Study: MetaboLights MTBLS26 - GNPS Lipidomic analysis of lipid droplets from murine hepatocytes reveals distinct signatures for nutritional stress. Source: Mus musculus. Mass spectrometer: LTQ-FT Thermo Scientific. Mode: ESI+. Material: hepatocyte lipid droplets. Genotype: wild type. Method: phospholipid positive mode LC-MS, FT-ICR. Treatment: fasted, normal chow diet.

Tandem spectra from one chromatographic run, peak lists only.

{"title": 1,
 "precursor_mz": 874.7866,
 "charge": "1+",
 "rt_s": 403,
 "productMz": [574.495, 575.440, 576.451, 577.476, 600.551, 601.453, 603.437, 839.520, 856.449, 857.568],
 "relInt": [0.04, 0.73, 0.10, 0.57, 0.09, 1.00, 0.14, 0.07, 0.20, 0.73]}

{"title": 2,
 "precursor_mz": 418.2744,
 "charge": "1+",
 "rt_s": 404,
 "productMz": [276.043, 318.050, 361.231, 362.099, 390.435, 399.224, 400.265, 401.194, 402.286, 403.117],
 "relInt": [0.10, 0.08, 1.00, 0.46, 0.17, 0.06, 0.22, 0.05, 0.06, 0.06]}

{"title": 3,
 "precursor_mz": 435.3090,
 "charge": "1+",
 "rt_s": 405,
 "productMz": [188.014, 188.984, 216.064, 217.063, 323.098, 378.259, 379.228, 407.339, 417.401, 420.276],
 "relInt": [0.10, 0.06, 1.00, 0.87, 0.04, 0.16, 0.55, 0.08, 0.05, 0.05]}

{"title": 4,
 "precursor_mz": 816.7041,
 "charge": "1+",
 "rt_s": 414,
 "productMz": [184.097, 185.104, 353.286, 461.347, 462.249, 739.673, 758.475, 773.625, 798.486, 799.404],
 "relInt": [1.00, 0.15, 0.08, 0.08, 0.15, 0.08, 0.11, 0.08, 0.62, 0.33]}

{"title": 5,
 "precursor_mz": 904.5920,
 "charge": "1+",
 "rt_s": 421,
 "productMz": [287.010, 599.517, 602.425, 603.488, 604.463, 606.596, 621.447, 623.548, 817.534, 886.556],
 "relInt": [0.20, 0.19, 0.21, 0.73, 1.00, 0.21, 0.26, 0.27, 0.18, 0.75]}

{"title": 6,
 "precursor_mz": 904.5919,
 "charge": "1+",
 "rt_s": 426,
 "productMz": [287.079, 599.461, 602.369, 603.462, 604.488, 605.534, 606.641, 623.528, 817.401, 886.565],
 "relInt": [0.12, 0.10, 0.26, 0.47, 1.00, 0.10, 0.13, 0.17, 0.11, 0.45]}

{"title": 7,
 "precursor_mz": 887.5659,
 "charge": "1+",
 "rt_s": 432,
 "productMz": [587.585, 589.495, 599.612, 601.550, 627.542, 645.142, 819.230, 829.477, 851.408, 869.602],
 "relInt": [0.62, 0.65, 0.18, 0.21, 0.21, 0.17, 0.22, 1.00, 0.15, 0.87]}

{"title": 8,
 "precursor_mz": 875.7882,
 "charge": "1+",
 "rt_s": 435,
 "productMz": [575.448, 576.454, 577.443, 578.556, 601.407, 602.444, 604.636, 840.643, 857.434, 858.582],
 "relInt": [0.51, 0.76, 0.40, 0.52, 0.67, 1.00, 0.07, 0.13, 0.17, 0.78]}

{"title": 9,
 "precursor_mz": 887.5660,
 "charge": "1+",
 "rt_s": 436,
 "productMz": [283.216, 587.611, 589.749, 590.351, 599.595, 601.530, 829.521, 841.535, 869.083, 869.727],
 "relInt": [0.21, 0.72, 0.48, 0.26, 0.31, 0.45, 1.00, 0.22, 0.56, 0.81]}

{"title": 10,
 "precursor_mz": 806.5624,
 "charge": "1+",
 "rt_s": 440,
 "productMz": [184.137, 373.401, 552.370, 621.414, 651.515, 706.436, 747.431, 763.604, 772.656, 788.508],
 "relInt": [1.00, 0.12, 0.13, 0.18, 0.17, 0.18, 0.24, 0.26, 0.57, 0.32]}

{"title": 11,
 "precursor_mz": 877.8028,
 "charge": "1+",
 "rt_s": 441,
 "productMz": [576.389, 577.456, 578.515, 597.521, 603.472, 604.618, 621.520, 809.469, 859.716, 860.643],
 "relInt": [0.13, 0.81, 1.00, 0.16, 0.56, 0.72, 0.10, 0.12, 0.10, 0.34]}

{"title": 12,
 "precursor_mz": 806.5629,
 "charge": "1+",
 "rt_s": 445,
 "productMz": [184.084, 478.316, 552.185, 665.508, 718.507, 738.321, 747.606, 771.733, 772.391, 788.385],
 "relInt": [0.57, 0.24, 0.16, 0.13, 0.08, 0.09, 0.18, 0.11, 0.19, 1.00]}

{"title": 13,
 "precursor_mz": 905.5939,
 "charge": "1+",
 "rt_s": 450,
 "productMz": [287.040, 577.560, 602.539, 603.552, 604.592, 605.532, 623.510, 631.478, 645.530, 887.649],
 "relInt": [0.20, 0.23, 0.13, 0.61, 0.37, 1.00, 0.28, 0.31, 0.15, 0.65]}

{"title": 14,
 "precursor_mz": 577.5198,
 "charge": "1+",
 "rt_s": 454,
 "productMz": [135.016, 149.035, 151.005, 239.054, 247.170, 265.168, 313.207, 321.316, 503.399, 559.441],
 "relInt": [0.11, 0.15, 0.11, 0.35, 0.31, 1.00, 0.33, 0.18, 0.13, 0.13]}

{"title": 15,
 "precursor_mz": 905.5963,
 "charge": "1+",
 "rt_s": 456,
 "productMz": [287.069, 577.414, 603.501, 604.465, 605.512, 623.443, 625.508, 631.486, 645.507, 887.610],
 "relInt": [0.10, 0.22, 0.46, 0.29, 1.00, 0.15, 0.07, 0.17, 0.08, 0.32]}

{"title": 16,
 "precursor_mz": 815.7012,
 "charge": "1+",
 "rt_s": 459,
 "productMz": [183.999, 460.455, 461.202, 639.410, 772.551, 775.542, 797.516],
 "relInt": [1.00, 0.02, 0.29, 0.04, 0.03, 0.03, 0.28]}

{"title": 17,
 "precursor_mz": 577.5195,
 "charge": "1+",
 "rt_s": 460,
 "productMz": [135.046, 149.073, 151.087, 165.030, 239.027, 247.185, 265.205, 313.213, 321.339, 503.509],
 "relInt": [0.12, 0.12, 0.09, 0.08, 0.26, 0.29, 1.00, 0.33, 0.12, 0.09]}

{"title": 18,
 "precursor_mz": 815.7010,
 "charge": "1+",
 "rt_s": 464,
 "productMz": [183.968, 341.405, 461.193, 462.014, 479.411, 553.406, 797.543],
 "relInt": [1.00, 0.02, 0.28, 0.04, 0.04, 0.02, 0.43]}

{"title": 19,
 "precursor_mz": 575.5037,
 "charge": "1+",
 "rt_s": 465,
 "productMz": [163.091, 175.028, 237.185, 238.986, 245.141, 263.142, 313.229, 319.194, 339.326, 501.496],
 "relInt": [0.25, 0.21, 0.23, 0.28, 0.27, 0.69, 0.50, 1.00, 0.28, 0.24]}

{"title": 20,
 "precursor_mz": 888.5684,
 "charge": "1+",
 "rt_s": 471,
 "productMz": [386.876, 467.216, 588.539, 590.274, 805.956, 820.637, 828.638, 829.494, 839.963, 870.582],
 "relInt": [0.12, 0.11, 0.21, 0.30, 0.11, 0.21, 0.43, 0.12, 0.11, 1.00]}

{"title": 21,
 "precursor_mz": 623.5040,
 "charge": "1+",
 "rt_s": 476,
 "productMz": [169.137, 171.104, 181.096, 183.118, 185.124, 197.044, 213.098, 239.154, 313.214, 337.225],
 "relInt": [0.21, 0.33, 0.18, 0.23, 0.18, 0.19, 0.20, 0.29, 1.00, 0.51]}

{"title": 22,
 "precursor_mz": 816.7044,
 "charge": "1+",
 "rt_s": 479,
 "productMz": [183.952, 185.071, 461.270, 462.257, 675.566, 757.494, 773.296, 780.518, 798.588, 799.701],
 "relInt": [1.00, 0.10, 0.11, 0.10, 0.07, 0.06, 0.04, 0.05, 0.48, 0.04]}

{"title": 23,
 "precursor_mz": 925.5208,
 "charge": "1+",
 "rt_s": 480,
 "productMz": [343.226, 479.441, 577.596, 578.500, 579.461, 603.462, 625.486, 683.532, 857.435, 907.756],
 "relInt": [0.19, 0.10, 0.11, 0.12, 0.11, 0.26, 0.21, 0.07, 0.10, 1.00]}

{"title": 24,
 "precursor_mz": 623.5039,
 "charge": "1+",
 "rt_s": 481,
 "productMz": [169.104, 171.091, 181.025, 185.110, 225.063, 239.204, 313.216, 337.325, 367.291, 604.519],
 "relInt": [0.19, 0.23, 0.15, 0.21, 0.15, 0.17, 1.00, 0.40, 0.17, 0.18]}

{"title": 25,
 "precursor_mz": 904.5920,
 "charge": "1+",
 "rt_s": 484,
 "productMz": [287.124, 599.487, 601.552, 602.723, 603.542, 604.446, 605.631, 629.611, 817.411, 886.677],
 "relInt": [0.36, 0.25, 0.13, 0.15, 0.93, 1.00, 0.14, 0.11, 0.16, 0.59]}

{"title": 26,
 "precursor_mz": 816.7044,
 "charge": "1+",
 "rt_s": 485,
 "productMz": [183.988, 185.118, 317.265, 461.282, 462.364, 674.549, 758.709, 773.566, 797.442, 798.592],
 "relInt": [1.00, 0.11, 0.04, 0.16, 0.06, 0.03, 0.04, 0.04, 0.04, 0.51]}

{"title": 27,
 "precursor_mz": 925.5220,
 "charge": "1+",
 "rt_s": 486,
 "productMz": [227.277, 343.231, 601.641, 603.565, 621.159, 625.372, 651.664, 813.730, 889.631, 907.767],
 "relInt": [0.19, 0.24, 0.11, 0.15, 0.08, 0.15, 0.16, 0.07, 0.11, 1.00]}

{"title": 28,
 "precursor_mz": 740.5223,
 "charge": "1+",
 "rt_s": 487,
 "productMz": [302.133, 404.273, 433.182, 578.461, 599.523, 606.364, 696.636, 722.631],
 "relInt": [0.07, 0.03, 0.03, 0.12, 1.00, 0.02, 0.03, 0.11]}

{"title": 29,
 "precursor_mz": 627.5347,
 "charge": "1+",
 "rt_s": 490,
 "productMz": [264.207, 265.237, 269.177, 339.270, 340.257, 341.254, 446.283, 447.254, 448.462, 464.382],
 "relInt": [0.40, 0.08, 0.06, 0.05, 0.05, 1.00, 0.18, 0.05, 0.04, 0.06]}

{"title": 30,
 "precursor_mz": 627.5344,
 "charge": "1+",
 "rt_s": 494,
 "productMz": [264.229, 265.210, 269.135, 339.246, 340.301, 341.278, 446.282, 447.273, 448.420, 464.319],
 "relInt": [0.48, 0.10, 0.05, 0.05, 0.04, 1.00, 0.18, 0.07, 0.04, 0.07]}
